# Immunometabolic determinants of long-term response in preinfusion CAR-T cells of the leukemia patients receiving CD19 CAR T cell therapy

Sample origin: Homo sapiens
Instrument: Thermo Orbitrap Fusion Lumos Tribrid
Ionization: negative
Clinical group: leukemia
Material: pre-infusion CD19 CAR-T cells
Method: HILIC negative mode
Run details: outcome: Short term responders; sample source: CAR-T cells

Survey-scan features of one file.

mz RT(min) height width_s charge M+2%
242.8966 5.14 2.5e4 3 - -
260.0708 5.15 2.1e5 9 1 -
275.0358 5.15 1.9e5 5 - -
198.9547 5.15 1.3e5 4 - -
371.1046 5.15 1.3e5 5 1 34
172.8425 5.15 1.0e5 4 - -
182.9301 5.15 9.8e4 4 - -
174.8395 5.15 9.0e4 4 - -
195.0450 5.15 8.3e4 6 - -
157.0367 5.15 8.2e4 5 - -
191.0198 5.15 8.1e4 5 - -
276.9778 5.15 7.6e4 4 - -
161.8423 5.15 7.2e4 5 - -
168.8323 5.15 7.0e4 4 - -
277.0328 5.15 6.7e4 5 - -
96.9221 5.15 6.0e4 5 - -
398.1043 5.15 5.5e4 5 - -
184.9274 5.15 4.8e4 3 - -
159.8452 5.15 4.7e4 5 - -
469.1413 5.15 4.6e4 4 - -
321.0647 5.15 4.4e4 4 - -
176.9612 5.15 4.4e4 9 - -
193.8543 5.15 4.2e4 5 - -
242.8799 5.15 4.1e4 3 - -
196.8115 5.15 4.0e4 3 - -
204.8247 5.15 3.7e4 3 - -
213.0170 5.15 3.6e4 5 - -
151.0262 5.15 3.6e4 4 - -
442.1419 5.15 3.5e4 4 - -
170.0823 5.15 3.4e4 7 - -
129.9944 5.15 3.3e4 3 - -
222.9908 5.15 3.1e4 6 - -
254.9386 5.15 3.0e4 5 - -
176.8366 5.15 3.0e4 4 - -
170.0237 5.15 3.0e4 3 - -
328.0624 5.15 2.9e4 3 - -
278.9748 5.15 2.8e4 4 - -
150.8867 5.15 2.8e4 3 - -
173.9679 5.15 2.7e4 13 - -
144.8697 5.16 2.5e5 4 - -
146.8668 5.16 2.3e5 4 - -
166.8355 5.16 2.1e5 4 - -
201.8028 5.16 1.6e5 4 - -
148.8638 5.16 8.2e4 4 - -
108.9020 5.16 7.6e4 5 - -
168.9141 5.16 7.1e4 5 - -
193.8154 5.16 5.9e4 4 - -
132.8679 5.16 5.5e4 10 - -
110.8991 5.16 5.4e4 5 - -
217.8580 5.16 5.4e4 3 - -
163.8398 5.16 5.2e4 7 - -
150.0422 5.16 5.1e4 4 - -
215.8607 5.16 4.8e4 4 - -
155.9112 5.16 4.6e4 5 - -
202.0543 5.16 4.5e4 5 - -
157.8628 5.16 4.0e4 4 - -
342.0779 5.16 3.9e4 4 - -
165.8372 5.16 3.8e4 5 - -
231.0874 5.16 3.4e4 36 - -
244.8769 5.16 2.7e4 3 - -
219.8551 5.17 5.8e4 5 - -
170.9112 5.17 3.8e4 6 - -
157.9083 5.17 3.6e4 5 - -
202.0900 5.18 1.8e5 3 - -
221.8522 5.18 5.8e4 5 - -
116.0040 5.19 6.8e4 15 - -
118.0011 5.19 4.7e4 15 - -
317.8305 5.21 4.0e4 15 - -
258.9210 5.23 4.7e4 9 - -
330.9191 5.27 7.0e4 9 1 46
276.9316 5.27 5.5e4 9 - -
193.9792 5.28 4.3e4 13 - -
277.0830 5.29 3.4e4 5 - -
312.9086 5.31 4.3e4 12 - -
201.6830 5.33 2.8e4 6 3 -
175.0248 5.34 2.9e4 13 - -
116.0100 5.35 1.3e5 25 - -
164.8363 5.36 2.6e5 17 - -
202.0895 5.36 1.8e5 10 - -
202.0569 5.37 4.3e4 7 - -
180.8597 5.37 3.5e4 36 - -
158.8468 5.38 5.5e4 26 - -
166.1325 5.39 2.8e5 8 1 -
116.0254 5.40 2.0e5 192 - -
184.0616 5.41 2.8e4 15 - -
132.9934 5.42 3.0e4 5 - -
174.8609 5.42 2.5e4 33 - -
225.0260 5.43 2.1e5 4 - -
223.0289 5.43 2.1e5 4 - -
130.9963 5.43 2.0e5 5 - -
202.0895 5.43 2.0e5 10 - -
227.0232 5.43 6.6e4 4 - -
177.8601 5.43 2.6e4 35 - -
135.0313 5.44 5.0e4 12 - -
303.0503 5.44 2.4e5 9 1 32
152.1170 5.44 6.2e4 16 - -
328.9591 5.44 2.9e4 5 - -
193.8155 5.46 2.5e4 15 - -
91.0302 5.47 1.0e5 8 - -
133.0143 5.49 3.9e4 4 - -
166.8358 5.49 3.7e4 4 - -
72.9431 5.50 2.1e5 27 - -
74.9402 5.50 3.4e4 27 - -
202.0541 5.50 3.3e4 5 - -
106.9229 5.51 3.1e4 10 - -
70.9461 5.52 2.6e5 28 - -
144.9700 5.52 5.4e4 10 - -
87.9727 5.53 1.2e5 11 - -
114.0027 5.53 3.3e4 34 - -
131.0351 5.54 2.5e5 9 - -
332.9161 5.54 2.5e4 9 - -
173.0819 5.55 8.9e4 15 - -
258.9210 5.55 4.5e4 10 - -
104.0100 5.55 5.8e4 11 - -
129.0194 5.56 2.5e5 30 - -
103.0038 5.56 2.0e5 14 - -
120.0605 5.56 9.8e4 28 - -
199.0364 5.56 5.9e4 40 - -
330.9191 5.56 5.6e4 9 - -
129.0388 5.56 4.7e4 16 - -
197.0128 5.56 2.6e4 15 - -
140.9759 5.57 1.6e5 11 - -
142.9730 5.57 1.5e5 11 - -
89.9697 5.57 8.9e4 10 - -
195.9764 5.57 8.6e4 9 - -
193.9792 5.57 6.7e4 9 - -
125.9465 5.57 6.3e4 12 - -
123.9494 5.57 5.9e4 11 - -
197.9735 5.57 4.2e4 9 - -
312.9086 5.57 3.6e4 10 - -
144.9919 5.57 3.5e4 26 - -
108.9199 5.57 3.4e4 12 - -
96.9876 5.57 2.9e4 8 - -
162.9825 5.57 2.8e4 15 - -
105.0194 5.58 8.1e4 14 - -
150.0675 5.58 4.1e4 15 - -
89.0271 5.58 2.7e4 3 - -
131.0350 5.59 2.4e5 8 - -
77.0546 5.59 7.6e4 14 - -
136.9912 5.59 7.0e4 13 - -
133.0521 5.59 5.4e4 15 - -
94.9906 5.59 5.4e4 9 - -
106.0777 5.59 5.1e4 15 - -
276.9316 5.59 4.1e4 10 - -
88.0671 5.59 3.6e4 18 - -
188.0913 5.59 3.3e4 9 - -
89.0074 5.59 2.7e4 14 - -
134.0362 5.60 2.9e4 26 - -
101.0244 5.61 1.9e5 103 1 7
174.0458 5.61 4.3e4 6 - -
94.9950 5.61 3.7e4 37 - -
170.0459 5.61 3.3e4 46 - -
91.0302 5.62 1.0e5 5 - -
156.0303 5.62 5.9e4 32 - -
144.0303 5.62 3.7e4 43 - -
176.0430 5.62 3.1e4 7 - -
118.0011 5.63 4.2e4 11 - -
116.0100 5.64 1.9e5 3 - -
150.0422 5.64 1.4e5 5 - -
78.9591 5.64 9.7e4 5 - -
212.9279 5.64 3.7e4 5 - -
234.9216 5.64 3.1e4 5 - -
96.9696 5.65 2.4e5 4 - -
132.9464 5.65 4.8e4 5 - -
157.0256 5.65 3.9e4 47 - -
110.8991 5.66 1.1e5 7 - -
187.0977 5.66 8.2e4 20 - -
144.8697 5.66 5.8e4 6 - -
193.8151 5.66 5.5e4 3 - -
318.0611 5.66 4.7e4 4 - -
219.8551 5.66 4.3e4 6 - -
229.1081 5.66 3.8e4 6 - -
138.8901 5.66 3.6e4 6 - -
286.0506 5.66 2.7e4 8 - -
132.9003 5.66 2.1e5 7 - -
371.1046 5.66 2.0e5 6 1 36
108.9020 5.66 1.7e5 7 - -
201.8028 5.66 1.6e5 5 - -
202.0595 5.66 1.2e5 7 - -
170.8332 5.66 1.1e5 6 - -
215.0923 5.66 1.1e5 5 - -
171.0663 5.66 1.0e5 15 - -
172.8425 5.66 9.9e4 5 - -
174.8396 5.66 9.9e4 5 - -
173.0455 5.66 8.8e4 7 - -
267.0540 5.66 8.5e4 4 - -
321.0648 5.66 7.7e4 5 - -
295.0853 5.66 7.4e4 4 - -
442.1420 5.66 7.1e4 6 - -
168.8363 5.66 6.8e4 6 - -
146.8668 5.66 6.4e4 6 - -
363.0701 5.66 6.0e4 6 - -
215.8606 5.66 5.5e4 5 - -
217.8580 5.66 5.4e4 5 - -
231.0874 5.66 5.2e4 5 - -
172.8305 5.66 4.9e4 6 - -
257.1031 5.66 4.1e4 9 - -
166.8358 5.66 4.1e4 6 - -
213.1132 5.66 3.8e4 16 - -
243.1237 5.66 3.8e4 6 - -
231.1236 5.66 3.5e4 4 - -
363.1115 5.66 3.5e4 6 - -
243.8997 5.66 3.5e4 7 - -
159.0300 5.66 3.2e4 41 - -
196.8115 5.66 3.1e4 3 - -
228.1602 5.66 2.9e4 10 - -
315.0487 5.66 2.9e4 5 - -
213.0171 5.66 2.8e4 10 - -
257.1394 5.66 2.7e4 6 - -
295.0338 5.66 2.6e4 4 - -
261.0549 5.66 2.6e4 5 - -
100.0405 5.66 2.6e4 37 - -
148.8638 5.66 2.5e4 5 - -
255.0875 5.66 2.5e4 4 - -
242.8799 5.66 2.5e4 5 - -
158.0461 5.66 2.5e4 19 - -
173.0042 5.67 2.1e5 21 - -
91.0302 5.67 1.1e5 4 - -
220.9709 5.67 5.1e4 6 - -
245.1030 5.67 4.6e4 6 - -
129.9944 5.67 4.5e4 5 - -
281.0697 5.67 3.7e4 4 - -
265.0376 5.67 3.7e4 4 - -
315.0671 5.67 2.8e4 3 - -
224.0243 5.67 2.7e4 5 - -
174.8286 5.67 2.6e4 5 - -
239.9054 5.68 2.5e5 8 1 69
202.0897 5.68 2.3e5 5 - -
159.0663 5.68 1.7e5 14 - -
96.9221 5.68 1.6e5 6 - -
152.8838 5.68 9.4e4 5 - -
198.9547 5.68 9.4e4 5 - -
201.6849 5.68 6.1e4 4 3 -
260.0710 5.68 6.0e4 10 - -
166.8354 5.68 4.8e4 6 - -
242.8965 5.68 4.6e4 5 - -
309.1011 5.68 3.6e4 6 - -
293.0029 5.68 3.3e4 24 - -
176.8365 5.68 3.0e4 5 - -
259.1187 5.68 2.9e4 6 - -
202.1056 5.68 2.9e4 13 - -
186.9335 5.68 2.8e4 5 - -
182.9300 5.68 2.7e4 5 - -
444.1391 5.68 2.6e4 6 - -
275.0358 5.69 2.4e5 5 - -
293.1759 5.69 1.6e5 11 1 -
191.0198 5.69 1.3e5 6 - -
130.9574 5.69 1.0e5 23 - -
236.9528 5.69 9.0e4 5 - -
270.7979 5.69 7.6e4 4 - -
258.8189 5.69 7.4e4 7 - -
184.9380 5.69 7.2e4 5 - -
284.7749 5.69 7.1e4 4 - -
195.9061 5.69 6.4e4 6 - -
398.1042 5.69 6.0e4 6 - -
208.8449 5.69 5.4e4 4 - -
236.1054 5.69 5.3e4 10 - -
156.8658 5.69 5.0e4 6 - -
286.7719 5.69 5.0e4 4 - -
170.0823 5.69 5.0e4 5 - -
217.1079 5.69 4.6e4 6 - -
469.1415 5.69 4.6e4 6 - -
221.1546 5.69 4.5e4 11 - -
114.9341 5.69 4.4e4 39 - -
300.0674 5.69 4.4e4 5 - -
132.9544 5.69 4.3e4 21 - -
226.8160 5.69 4.1e4 4 - -
187.0612 5.69 3.9e4 17 - -
328.0624 5.69 3.8e4 5 - -
540.1785 5.69 3.8e4 5 - -
299.8661 5.69 3.6e4 6 - -
244.8928 5.69 3.6e4 4 - -
301.0515 5.69 3.5e4 5 - -
258.8702 5.69 3.4e4 4 - -
202.0366 5.69 3.2e4 10 - -
278.9748 5.69 3.0e4 4 - -
151.8742 5.69 2.9e4 5 - -
307.0853 5.69 2.8e4 4 - -
195.1144 5.69 2.5e4 9 - -
135.9451 5.70 2.8e5 21 - -
219.8453 5.70 1.7e5 7 - -
195.0450 5.70 1.4e5 6 - -
268.8009 5.70 1.3e5 4 - -
137.9406 5.70 1.2e5 21 - -
261.8923 5.70 1.1e5 6 - -
160.9356 5.70 9.4e4 7 - -
221.8423 5.70 9.4e4 7 - -
277.0328 5.70 8.8e4 6 - -
175.0013 5.70 8.4e4 17 - -
210.8420 5.70 8.3e4 4 - -
253.8267 5.70 7.4e4 7 - -
276.9779 5.70 6.5e4 5 - -
157.8628 5.70 6.4e4 6 - -
266.8037 5.70 6.2e4 4 - -
242.1762 5.70 6.2e4 6 - -
154.8688 5.70 6.1e4 7 - -
342.0781 5.70 5.1e4 5 - -
238.9127 5.70 4.8e4 5 - -
335.0804 5.70 4.8e4 6 - -
232.8537 5.70 4.6e4 5 - -
297.8690 5.70 3.9e4 6 - -
282.7777 5.70 3.5e4 4 - -
193.8155 5.70 3.4e4 3 - -
261.9552 5.70 3.4e4 5 - -
131.9915 5.70 3.0e4 5 - -
273.1344 5.70 2.8e4 11 - -
260.8161 5.70 2.7e4 7 - -
215.0557 5.70 2.7e4 3 - -
330.9192 5.70 2.6e4 11 - -
272.7951 5.70 2.5e4 3 - -
400.1016 5.70 2.5e4 6 - -
116.0100 5.71 2.6e5 12 - -
117.9287 5.71 1.2e5 36 - -
150.8867 5.71 1.0e5 5 - -
142.0510 5.71 7.2e4 25 - -
215.8767 5.71 6.0e4 4 - -
171.0412 5.71 5.9e4 5 - -
71.0138 5.71 4.6e4 14 - -
212.8392 5.71 3.9e4 4 - -
72.0201 5.71 3.5e4 8 - -
154.8808 5.71 3.4e4 5 - -
266.9241 5.71 3.3e4 5 - -
226.0213 5.71 3.0e4 6 - -
118.9269 5.71 2.7e4 35 - -
172.0617 5.71 2.5e4 45 - -
213.8797 5.72 1.4e5 4 - -
177.9032 5.72 6.0e4 4 - -
290.9688 5.72 5.0e4 4 - -
161.9137 5.72 2.7e4 9 - -
196.8772 5.72 2.6e4 6 - -
157.0619 5.72 2.5e4 170 - -
99.9258 5.73 6.9e4 33 - -
282.9845 5.73 3.2e4 4 - -
109.9421 5.73 2.9e4 19 - -
225.0260 5.74 1.6e5 5 - -
128.9993 5.74 9.9e4 6 - -
227.0231 5.74 5.1e4 5 - -
413.0858 5.75 2.8e4 4 - -
317.0589 5.75 2.8e4 3 - -
223.0288 5.75 1.5e5 5 - -
212.9280 5.75 6.3e4 14 - -
130.9963 5.75 5.9e4 7 - -
202.0492 5.75 5.0e4 11 - -
319.0558 5.75 3.8e4 4 - -
255.8805 5.75 2.6e4 10 - -
154.9283 5.75 2.6e4 20 - -
209.9339 5.76 2.2e5 15 - -
221.0306 5.76 1.1e5 5 - -
76.9700 5.76 7.0e4 5 - -
117.0558 5.76 6.8e4 116 - -
215.0146 5.76 6.1e4 4 - -
120.0166 5.76 4.8e4 4 - -
151.0613 5.76 4.0e4 3 - -
287.9758 5.76 3.8e4 5 - -
265.0749 5.76 3.8e4 4 - -
117.0014 5.76 3.3e4 5 - -
267.0907 5.76 2.9e4 7 - -
309.0828 5.76 2.5e4 3 - -
94.9806 5.77 2.5e5 36 - -
137.0276 5.77 4.0e4 4 - -
156.0014 5.77 3.8e4 14 - -
270.8983 5.77 3.5e4 18 - -
217.0117 5.77 2.5e4 8 - -
201.0773 5.78 3.9e4 19 - -
197.0934 5.78 3.3e4 33 - -
268.9013 5.79 8.1e4 20 - -
211.9309 5.79 7.7e4 15 - -
263.9399 5.79 6.7e4 11 - -
155.0463 5.79 5.2e4 16 - -
227.0592 5.79 5.1e4 5 - -
214.9137 5.79 2.8e4 12 - -
196.0253 5.79 2.5e4 15 - -
252.9785 5.80 1.4e5 14 - -
156.9909 5.80 6.6e4 18 - -
336.8987 5.80 6.4e4 9 1 -
118.0228 5.80 4.4e4 9 - -
251.9813 5.80 3.7e4 7 - -
242.0785 5.80 3.2e4 8 - -
73.0295 5.81 2.1e5 80 - -
91.0302 5.81 1.3e5 33 - -
72.9931 5.82 2.6e5 7 - -
287.9115 5.82 1.5e5 14 1 43
262.9895 5.82 1.1e5 15 - -
328.9589 5.82 8.5e4 13 - -
290.9057 5.83 4.1e4 14 - -
330.9561 5.83 3.2e4 13 - -
233.9242 5.84 1.8e5 15 - -
234.9215 5.84 1.2e5 14 - -
272.8832 5.84 1.1e5 15 - -
274.8805 5.84 3.1e4 14 - -
371.8685 5.84 2.5e4 11 - -
292.8914 5.84 2.8e5 14 - -
87.0088 5.84 2.5e5 10 - -
364.8892 5.84 1.5e5 14 1 47
189.0341 5.84 1.1e5 8 - -
186.0773 5.84 5.5e4 8 - -
293.8910 5.84 4.9e4 13 - -
346.8787 5.84 4.0e4 25 - -
148.9912 5.84 3.8e4 17 - -
311.9017 5.84 3.1e4 14 - -
